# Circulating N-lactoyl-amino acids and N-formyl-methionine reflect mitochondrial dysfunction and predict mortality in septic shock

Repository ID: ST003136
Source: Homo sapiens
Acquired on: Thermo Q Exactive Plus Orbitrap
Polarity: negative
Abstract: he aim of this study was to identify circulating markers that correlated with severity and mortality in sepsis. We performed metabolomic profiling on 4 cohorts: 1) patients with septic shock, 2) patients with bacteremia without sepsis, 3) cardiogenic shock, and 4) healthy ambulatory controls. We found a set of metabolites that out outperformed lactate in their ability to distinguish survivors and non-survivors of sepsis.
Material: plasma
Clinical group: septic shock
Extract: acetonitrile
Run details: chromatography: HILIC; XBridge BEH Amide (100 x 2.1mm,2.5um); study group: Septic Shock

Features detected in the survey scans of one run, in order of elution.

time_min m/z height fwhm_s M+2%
2.73 152.035 4.9e4 10 -
2.73 136.052 4.8e4 12 -
2.73 495.129 4.6e4 6 -
2.73 267.091 4.3e4 29 -
2.75 161.046 5.7e5 11 -
2.75 140.047 5.3e5 11 -
2.75 269.151 4.0e5 18 -
2.75 197.022 3.5e5 7 -
2.75 469.081 3.1e5 17 -
2.75 531.208 3.0e5 8 -
2.75 197.007 2.2e5 10 -
2.75 554.199 2.1e5 8 -
2.75 117.051 1.9e5 10 -
2.75 177.051 1.6e5 11 -
2.75 200.017 1.5e5 11 -
2.75 495.204 1.3e5 11 -
2.75 199.019 1.2e5 8 -
2.75 449.082 9.0e4 11 -
2.75 451.080 8.4e4 13 -
2.75 172.022 7.8e4 14 -
2.75 639.313 7.5e4 12 -
2.75 137.083 7.0e4 11 -
2.75 630.278 4.2e4 8 -
2.77 165.078 5.1e5 15 -
2.77 184.037 3.4e5 13 -
2.77 479.153 3.0e5 11 -
2.77 537.198 2.4e5 8 -
2.77 591.194 1.6e5 30 -
2.77 174.041 1.3e5 23 -
2.77 482.164 1.3e5 11 -
2.77 157.051 1.1e5 27 -
2.77 127.001 1.0e5 12 -
2.77 204.051 9.5e4 16 -
2.77 627.241 8.9e4 8 -
2.77 481.184 5.2e4 10 -
2.79 86.982 1.6e5 18 -
2.79 205.035 1.4e5 7 -
2.79 454.172 1.2e5 11 -
2.79 99.046 1.1e5 23 -
2.79 252.072 1.1e5 7 -
2.79 494.178 6.7e4 8 -
2.79 659.385 5.9e4 15 -
2.79 199.059 5.3e4 17 -
2.79 138.020 5.0e4 12 -
2.79 84.592 4.9e4 17 -
2.79 127.004 4.0e4 11 -
2.81 87.045 4.4e5 16 -
2.81 249.062 2.5e5 10 -
2.81 169.012 1.9e5 19 -
2.81 279.109 7.9e4 10 -
2.81 465.250 6.5e4 36 -
2.81 196.976 5.9e4 5 -
2.81 90.023 5.7e4 7 -
2.81 211.098 5.4e4 8 -
2.81 135.971 4.9e4 16 -
2.83 340.104 2.9e5 8 -
2.83 288.049 2.7e5 12 -
2.83 257.078 2.3e5 12 -
2.83 291.059 1.2e5 10 -
2.85 144.067 6.2e5 7 -
2.85 77.040 2.6e5 5 -
2.85 558.198 2.3e5 10 -
2.85 586.170 7.1e4 17 -
2.85 545.188 5.1e4 10 -
2.85 290.079 4.4e4 8 -
2.85 132.020 4.3e4 16 -
2.87 379.091 5.2e5 20 -
2.87 191.017 5.0e5 6 -
2.87 147.030 3.8e5 7 -
2.87 277.976 2.3e5 12 -
2.87 178.069 1.6e5 8 -
2.87 129.014 1.6e5 10 -
2.87 87.012 1.6e5 17 -
2.87 117.013 1.5e5 19 -
2.87 151.018 1.3e5 8 -
2.87 178.031 1.0e5 7 -
2.87 395.065 9.0e4 7 -
2.87 159.078 7.8e4 8 -
2.87 151.040 7.1e4 11 -
2.87 135.020 5.2e4 8 -
2.87 110.000 4.4e4 8 -
2.89 570.196 5.2e5 19 -
2.89 117.052 1.7e5 12 -
2.89 181.059 1.4e5 23 -
2.89 296.114 8.7e4 12 -
2.89 346.094 8.6e4 20 -
2.89 754.301 7.6e4 13 -
2.89 236.010 7.2e4 6 -
2.89 142.051 5.0e4 51 -
2.89 771.235 4.6e4 13 -
2.91 151.019 3.2e5 10 -
2.91 191.010 2.6e5 16 -
2.91 119.060 2.0e5 20 -
2.91 302.042 1.1e5 22 -
2.91 263.068 8.6e4 19 -
2.91 117.015 8.1e4 8 -
2.91 87.036 7.8e4 10 -
2.91 266.067 7.8e4 8 -
2.91 132.075 7.4e4 23 -
2.91 570.173 7.2e4 16 -
